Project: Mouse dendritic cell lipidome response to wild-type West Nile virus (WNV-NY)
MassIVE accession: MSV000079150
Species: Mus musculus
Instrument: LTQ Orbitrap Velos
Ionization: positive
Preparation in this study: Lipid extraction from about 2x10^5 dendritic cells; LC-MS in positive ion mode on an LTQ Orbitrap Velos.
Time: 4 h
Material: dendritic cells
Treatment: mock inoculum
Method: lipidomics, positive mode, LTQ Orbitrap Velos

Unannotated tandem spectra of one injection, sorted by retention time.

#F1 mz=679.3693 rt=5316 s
mz: [661.518,662.422,605.826,619.502,396.372,533.332,375.090,635.590,591.435,637.423,485.432,441.388,385.294,461.449,549.529,645.418,310.141,195.155,663.312,325.323,443.315,652.366,623.380,535.533,390.438,607.520,335.140,489.206]
intensity: [100.0,99.0,32.5,28.3,21.5,18.1,16.6,16.2,15.2,14.6,14.3,14.1,13.9,13.7,13.4,13.1,10.7,10.7,10.7,10.1,10.0,9.9,9.8,9.8,9.8,9.7,9.6,8.4]

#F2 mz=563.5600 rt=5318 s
mz: [546.689,282.218,545.506,293.119,507.414,237.147,251.236,327.376,423.273,509.746,265.323,475.270,307.224,255.173,219.228,280.690,505.075,163.140,314.275,437.336,325.303,479.803,123.139,220.912,335.244,341.418,191.120,452.693]
intensity: [100.0,90.1,70.9,70.0,61.6,50.3,27.6,27.0,24.5,23.9,22.7,17.6,15.7,15.7,14.3,13.8,12.6,12.5,11.7,10.9,10.6,10.4,10.4,10.4,10.4,10.0,9.8,9.4]

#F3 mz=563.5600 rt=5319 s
mz: [282.263,293.086,545.489,546.981,237.119,255.273,507.416,327.303,475.197,265.288,423.205,281.247,546.345,409.466,313.379,241.207,491.497,424.190,505.399,443.273,376.342,219.225,349.263,149.124,506.370,285.233,554.529,487.527]
intensity: [100.0,52.9,51.1,45.0,33.9,25.3,23.9,22.0,20.1,19.3,17.7,16.4,16.4,16.0,15.3,15.0,14.3,13.6,13.1,12.3,11.5,11.2,10.2,10.1,9.1,8.9,8.0,7.6]

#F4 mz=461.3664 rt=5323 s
mz: [289.109,303.152,141.150,155.201,307.087,321.229,443.217,148.986,113.108]
intensity: [100.0,60.2,51.7,48.0,33.4,29.9,9.9,9.2,4.6]

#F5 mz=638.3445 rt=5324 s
mz: [582.250,526.187,581.246,525.184,393.089,394.093]
intensity: [100.0,23.2,12.2,8.4,8.1,6.9]

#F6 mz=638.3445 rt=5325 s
mz: [582.250,621.208,581.332,583.229]
intensity: [100.0,18.5,15.8,5.5]

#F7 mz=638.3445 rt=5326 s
mz: [582.290,581.277,621.436,526.206,583.224,620.686]
intensity: [100.0,16.3,10.4,5.7,5.3,5.0]

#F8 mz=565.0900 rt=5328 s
mz: [509.214,371.030,335.217,547.108,271.249,548.456,309.356,279.142,547.817,281.274,507.413,282.182,557.236,453.205]
intensity: [100.0,62.3,14.5,13.0,12.4,10.9,10.4,10.1,9.2,8.3,5.7,5.7,5.5,4.9]

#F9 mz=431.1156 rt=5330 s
mz: [320.898,413.160,237.161,318.889,375.217,414.134,343.117,321.902,208.981,211.017,371.114,373.287,311.309,342.118,409.442,291.187,255.231]
intensity: [100.0,83.4,65.5,52.7,31.6,18.6,16.1,14.1,10.5,10.4,9.6,8.5,7.5,7.0,5.2,4.7,4.6]

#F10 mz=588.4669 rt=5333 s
mz: [570.509,571.387,142.115,370.229,530.387,474.209,265.297,513.141,297.174,552.601,544.119,505.087,307.122,553.772,444.445,528.271,367.264,555.267,275.988,483.179,419.271,537.583,542.590,397.372,403.350,546.489,346.873,256.105]
intensity: [100.0,59.8,51.0,38.0,31.9,20.7,19.4,17.8,16.3,16.0,14.5,14.3,14.1,13.0,11.9,11.8,11.7,10.5,10.3,10.2,9.9,9.7,9.6,8.5,8.5,8.3,8.3,8.2]

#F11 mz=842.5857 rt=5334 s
mz: [393.228,824.864,587.487,795.716,825.853,487.555,253.211,184.116,573.570,734.543,477.363,494.507,807.118,586.445,497.473,823.955,706.450,691.776,247.051,807.864,251.093,746.780,428.233,219.187,267.125,411.183,755.408,799.961]
intensity: [100.0,99.6,94.7,60.9,50.7,49.1,42.8,42.2,41.1,39.3,39.1,35.4,35.2,34.2,33.6,31.4,30.7,29.7,28.9,28.9,27.9,27.2,24.7,23.9,22.2,21.7,21.4,20.6]

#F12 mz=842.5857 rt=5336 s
mz: [825.002,785.629,585.639,806.801,393.126,640.585,789.997,604.502,587.542,413.479,657.217,742.477,823.628,787.411,637.668,573.489,825.820,365.193,727.651,648.365,297.857,546.073,669.368,690.731,571.564,726.770,457.676,557.658]
intensity: [100.0,55.5,36.1,31.8,31.3,30.0,29.5,29.3,27.4,25.3,24.1,22.9,22.2,21.9,20.6,20.1,19.9,18.2,17.8,17.7,17.4,17.3,16.0,16.0,15.9,15.4,15.3,14.3]

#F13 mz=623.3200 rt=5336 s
mz: [623.322,117.011,511.193,417.162,434.161,435.162,510.193,272.209,433.155,336.182,273.214,429.067,361.100,279.117,271.207,216.147,215.144,353.192,387.150,331.087,314.929,337.185,280.120,281.127,224.057,147.117,455.133,223.052]
intensity: [100.0,18.5,15.2,14.9,13.4,13.0,8.3,7.6,7.1,5.6,5.5,5.3,5.2,5.1,5.0,4.7,4.6,3.8,3.6,3.3,3.2,3.2,3.1,3.1,3.0,2.7,2.5,2.5]

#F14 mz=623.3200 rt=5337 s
mz: [567.299,417.130,511.218,566.427,510.226,361.158,434.143,605.375,336.235,435.168,337.187,271.293,606.460,335.080,429.129,272.285,243.143,273.344,242.229,280.129]
intensity: [100.0,85.7,31.3,29.2,23.3,11.6,9.3,8.2,6.8,6.6,6.5,6.4,6.3,6.2,5.8,5.1,5.0,4.5,4.2,4.2]

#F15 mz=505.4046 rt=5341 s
mz: [488.283,487.366,417.219,496.918,478.320,227.183,469.445,489.195,389.294,445.282,263.228,255.204,351.357,281.209]
intensity: [100.0,42.8,11.5,8.9,8.8,7.8,5.8,5.3,5.1,5.0,4.8,4.6,4.5,4.1]

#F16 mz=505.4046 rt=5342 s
mz: [488.279,487.328,227.197,283.087,445.326,347.166,478.259,197.102,297.229,255.168,235.052,497.129,157.159,449.234,379.297,471.651,133.091,456.820]
intensity: [100.0,32.4,9.9,8.5,8.4,8.2,7.3,6.9,5.5,5.5,5.4,5.2,5.2,5.1,4.8,4.5,4.3,4.1]

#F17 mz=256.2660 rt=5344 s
mz: [238.194,220.207,196.217,224.271,181.218,180.033,229.268,193.212,228.189,206.207,205.172,226.176,172.197,186.242,158.137,98.080,178.107,149.158,215.123,113.094,127.160,214.165,240.126,188.039,240.786,112.140,145.973]
intensity: [100.0,50.2,43.5,38.1,24.5,19.6,18.4,16.3,16.1,14.6,14.4,12.6,11.3,11.0,10.0,9.2,8.5,7.1,6.7,6.5,6.5,6.3,5.7,5.3,4.9,4.7,4.4]

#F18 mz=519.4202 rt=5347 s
mz: [501.475,502.575,459.403,223.248,503.403,311.299,461.516,393.468,483.335,419.330,241.227,445.270,313.263,407.340,249.156,301.256,302.081,490.510,281.134,485.672,213.153,431.272,457.794,203.195,283.308,500.753,351.410,383.165]
intensity: [100.0,39.1,25.7,21.3,21.0,20.3,15.8,14.2,13.8,13.4,12.1,10.2,9.2,9.0,8.8,8.4,8.4,8.2,7.5,7.4,6.9,6.6,6.4,6.1,6.1,6.0,5.7,5.6]

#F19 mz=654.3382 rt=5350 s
mz: [637.296]
intensity: [100.0]

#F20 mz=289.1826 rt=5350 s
mz: [174.916,172.973,116.910,98.985,125.001,106.087,162.975,175.931,144.941,173.975,121.029,132.905,270.278,285.787,156.945,97.881,149.089]
intensity: [100.0,75.2,33.4,14.5,10.9,10.9,9.7,9.5,9.4,8.5,7.7,7.4,5.8,5.5,5.4,5.0,4.6]

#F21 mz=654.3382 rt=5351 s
mz: [637.287,598.349]
intensity: [100.0,8.2]

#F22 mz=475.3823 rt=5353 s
mz: [457.406,458.391,289.173,307.320,113.150,99.134,149.100,141.116,387.213,155.172,415.245,459.289,317.012,321.216,303.275,169.029,419.322,431.372,267.192,416.373,177.113,238.154,404.013,320.387,295.172,239.039,375.260,311.141]
intensity: [100.0,80.6,68.8,58.6,56.7,49.2,46.4,38.7,38.6,36.3,36.1,32.9,27.0,27.0,26.5,23.2,19.6,19.3,17.6,16.3,15.6,15.5,13.4,12.2,11.8,11.8,11.6,11.2]

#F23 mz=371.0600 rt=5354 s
mz: [195.038,329.010,116.969,310.999,268.952,371.057,353.047]
intensity: [100.0,14.2,13.1,10.5,8.0,7.4,4.7]

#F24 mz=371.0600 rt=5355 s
mz: [328.963,355.083,259.155,195.012,353.069,129.033,310.955,295.014,146.967,241.147]
intensity: [100.0,22.2,19.4,17.6,15.0,8.3,7.9,7.6,7.4,6.2]

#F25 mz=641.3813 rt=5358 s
mz: [623.531,624.540,195.062,283.338,583.490,585.347,547.409,435.298,581.570,597.430,311.311,525.283,367.221,605.600,485.279,391.213,580.760,614.657,459.397,251.223,211.061,509.324,389.373,567.500,579.645,437.510,314.374,468.013]
intensity: [100.0,97.3,76.6,37.0,34.9,30.9,26.7,26.0,22.5,19.3,17.8,17.7,17.5,16.6,16.4,15.0,14.5,14.2,13.8,13.5,13.4,12.0,11.4,11.4,11.4,11.2,11.0,10.8]

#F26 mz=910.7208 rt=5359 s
mz: [892.778,875.538,650.877,727.776,344.094,851.027,823.275,608.674,868.135,874.931,794.842,836.958,854.137,808.473,882.129,450.544,393.322,569.470,627.858,848.205,509.413,491.680]
intensity: [100.0,69.6,66.0,64.9,61.7,55.1,52.0,46.9,43.7,39.1,36.0,35.9,35.8,33.8,32.6,27.0,25.7,24.7,20.8,17.9,17.8,11.2]

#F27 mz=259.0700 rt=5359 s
mz: [259.067,114.914,217.019,156.961,175.115,116.969,133.103,99.879,199.115]
intensity: [100.0,12.3,10.2,8.7,3.0,2.7,1.7,1.5,1.2]

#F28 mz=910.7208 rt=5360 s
mz: [892.551,504.348,882.705,874.999,665.969,625.839,867.892,872.198,767.773,848.975,524.676,657.609,567.269,774.093,283.192,266.179,466.273]
intensity: [100.0,54.4,54.0,52.3,49.6,39.2,37.8,35.8,31.3,30.4,28.9,23.9,20.4,19.3,16.7,16.7,13.0]

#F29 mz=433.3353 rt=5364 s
mz: [274.976,289.077,141.032,127.038,322.980,320.975,149.004,307.129,293.216,433.335,415.356,99.080,377.043,416.310,318.974,322.275,210.883,373.098,208.944,345.075]
intensity: [100.0,88.2,66.9,61.5,41.2,40.5,34.4,27.7,26.2,24.4,16.5,14.8,12.2,11.0,7.4,6.9,6.6,5.5,4.2,4.1]

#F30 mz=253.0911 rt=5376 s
mz: [192.908,210.956,235.083,195.037,176.990,221.242,179.010,197.130,168.960,174.979,133.046,207.112,217.266,235.937]
intensity: [100.0,84.2,52.2,28.8,12.2,9.5,8.7,8.6,8.4,7.5,5.8,5.3,5.3,4.9]

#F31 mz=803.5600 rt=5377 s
mz: [786.596,220.225,785.421,709.166,357.116,710.128,728.854,730.207,741.687,760.585,744.946,547.833,221.140,326.284,672.155,743.653,303.237,766.288,767.167,557.281,745.882,753.807,671.463,603.253,338.356,768.592,653.469,504.920]
intensity: [100.0,86.6,81.4,59.4,27.8,27.4,18.2,16.1,16.0,15.5,14.8,14.5,14.4,14.2,14.0,13.8,13.0,12.6,12.6,12.3,11.5,11.1,10.2,10.0,9.6,9.6,9.5,9.4]

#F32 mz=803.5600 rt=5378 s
mz: [219.257,790.930,560.224,786.555,221.202,785.036,785.766,768.258,730.691,744.056,519.500,674.744,505.405,691.547,617.247,185.177,342.270,776.503,767.038,709.383,459.311,623.448,742.615,562.053,744.907,710.299,746.239,186.064]
intensity: [100.0,27.8,22.0,21.5,20.1,19.7,18.3,14.8,13.2,12.6,10.9,10.1,9.8,9.0,8.9,8.6,8.0,8.0,7.4,7.4,7.0,7.0,7.0,7.0,6.9,6.7,6.5,6.4]

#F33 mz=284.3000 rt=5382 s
mz: [267.264,249.285,266.238,158.108,256.258,248.273,247.251,200.203]
intensity: [100.0,41.7,27.5,14.5,11.2,9.7,7.3,5.0]

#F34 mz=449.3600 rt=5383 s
mz: [291.220,290.133,141.111,142.083,309.115,289.134,308.147,143.177,99.117,431.329,307.231,288.202,393.238,150.885,432.275,389.321,433.295,406.313,322.201]
intensity: [100.0,81.9,65.7,54.2,46.7,28.5,26.0,20.9,20.2,16.5,11.7,9.3,9.0,7.1,6.7,6.6,4.3,4.3,4.1]

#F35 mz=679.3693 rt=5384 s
mz: [662.562,661.558,660.799,347.251,536.241,621.407,369.189,647.517,549.109,567.354,391.319,395.324,623.438,511.372,590.607,485.686,591.577,477.345,551.338,409.308,637.390,499.479,475.212,609.709,455.269,645.664,534.787,618.413]
intensity: [100.0,90.9,27.6,19.0,17.7,17.3,16.7,16.6,16.0,15.9,12.8,12.4,11.9,11.8,11.8,11.6,11.3,11.2,10.9,10.7,10.6,10.3,9.6,9.5,9.1,9.1,9.1,9.0]

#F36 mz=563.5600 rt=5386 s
mz: [282.228,545.398,546.885,293.293,507.507,503.754,251.164,237.274,327.360,265.246,283.350,423.221,313.350,207.226,475.186,403.165,491.662,325.291,233.273,505.401,534.457,341.421,520.359,490.189,227.205,527.247,197.075,135.162]
intensity: [100.0,88.5,65.1,44.0,37.5,30.4,28.8,27.7,27.5,21.2,19.9,16.6,14.2,13.1,12.7,12.0,11.7,11.4,11.3,11.0,10.4,9.3,9.3,9.0,8.8,8.5,8.4,7.7]

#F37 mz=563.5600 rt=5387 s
mz: [545.526,293.220,237.091,507.397,546.661,265.292,327.320,227.164,503.404,489.261,506.039,313.366,225.217,370.137,413.222,423.216,479.354,123.013,269.334,414.924,299.335,251.152,283.294,502.745,463.384,504.283,521.454,475.529]
intensity: [100.0,90.8,77.0,65.9,63.8,41.8,39.8,23.7,22.7,21.7,21.4,21.2,19.5,18.4,17.8,17.5,16.1,16.0,15.8,15.6,15.1,14.3,14.0,13.5,13.4,13.3,13.3,11.9]

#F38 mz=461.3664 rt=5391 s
mz: [303.056,289.025,141.046,155.099,99.073,85.068,321.122,307.235,443.238,148.951,444.364,113.037]
intensity: [100.0,97.5,76.9,51.4,40.2,39.1,37.5,35.5,15.2,13.0,6.9,6.7]

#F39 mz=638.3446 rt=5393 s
mz: [582.250,526.187,393.089,394.092,337.026,525.184,338.029,581.246,147.118,470.124,239.049,311.296,469.121]
intensity: [100.0,62.3,39.1,32.2,30.5,18.8,16.7,14.3,9.4,7.2,5.3,4.5,4.4]

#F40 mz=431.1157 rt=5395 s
mz: [98.985,413.080,208.955,210.951,316.928,361.028,195.039,311.298]
intensity: [100.0,33.6,21.9,12.6,11.8,7.8,5.6,5.1]

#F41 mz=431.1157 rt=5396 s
mz: [320.891,413.060,237.077,318.914,375.162,343.057,311.255,210.951,414.134,208.989,371.147,373.277,386.311,389.207,307.183]
intensity: [100.0,81.5,65.6,49.0,37.2,21.9,17.1,10.5,10.4,10.2,8.9,6.1,5.4,4.2,4.0]

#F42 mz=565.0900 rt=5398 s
mz: [509.213,371.052,547.501,281.328,548.441,335.037,271.051,299.341,241.264,452.991]
intensity: [100.0,78.4,21.2,14.9,14.9,13.7,12.3,7.1,4.7,4.6]

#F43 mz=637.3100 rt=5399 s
mz: [581.247,637.310,525.184,393.089]
intensity: [100.0,38.0,18.8,5.7]

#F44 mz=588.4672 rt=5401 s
mz: [570.507,571.604,142.143,527.868,553.399,579.164,325.213,573.248,513.652,555.393,406.281,511.459,420.311,544.963,532.510,454.435,214.940,315.326,402.387,543.494,267.106,352.315,241.203,580.174,530.312,544.102,235.145,370.956]
intensity: [100.0,96.0,52.6,30.5,27.5,21.9,20.0,16.5,15.9,14.8,14.6,12.8,12.7,12.6,11.5,10.8,10.7,10.6,10.5,10.1,9.9,9.9,9.6,8.9,8.9,8.8,8.7,8.6]

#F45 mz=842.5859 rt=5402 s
mz: [824.945,823.895,825.989,795.698,779.782,588.383,599.589,833.213,765.711,635.553,783.691,571.550,452.313,541.349,670.473,392.997,184.016,552.294,747.813,741.445,625.594,459.533,728.445,522.316,807.026,649.160,729.571,770.779]
intensity: [100.0,76.4,61.5,61.1,57.3,49.3,48.0,46.1,46.0,35.2,33.5,32.3,30.3,28.7,28.4,26.1,25.2,23.7,22.6,22.6,22.4,22.2,21.8,21.8,21.2,21.1,21.0,20.4]

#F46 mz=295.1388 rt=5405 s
mz: [277.233,278.256,237.148,235.167,259.289,263.200,181.069,109.004,216.990,221.152,239.185,71.093,236.157,193.059,149.062,268.063,185.106,191.185,279.171,251.149,179.208,197.152,252.974,219.992,199.073,267.295,249.109,171.030]
intensity: [100.0,37.3,30.4,28.9,22.6,15.3,14.2,13.3,13.2,12.5,12.5,10.7,10.7,10.3,9.0,8.9,8.1,6.8,6.5,5.8,5.3,5.2,4.8,4.7,4.6,4.6,4.4,4.3]
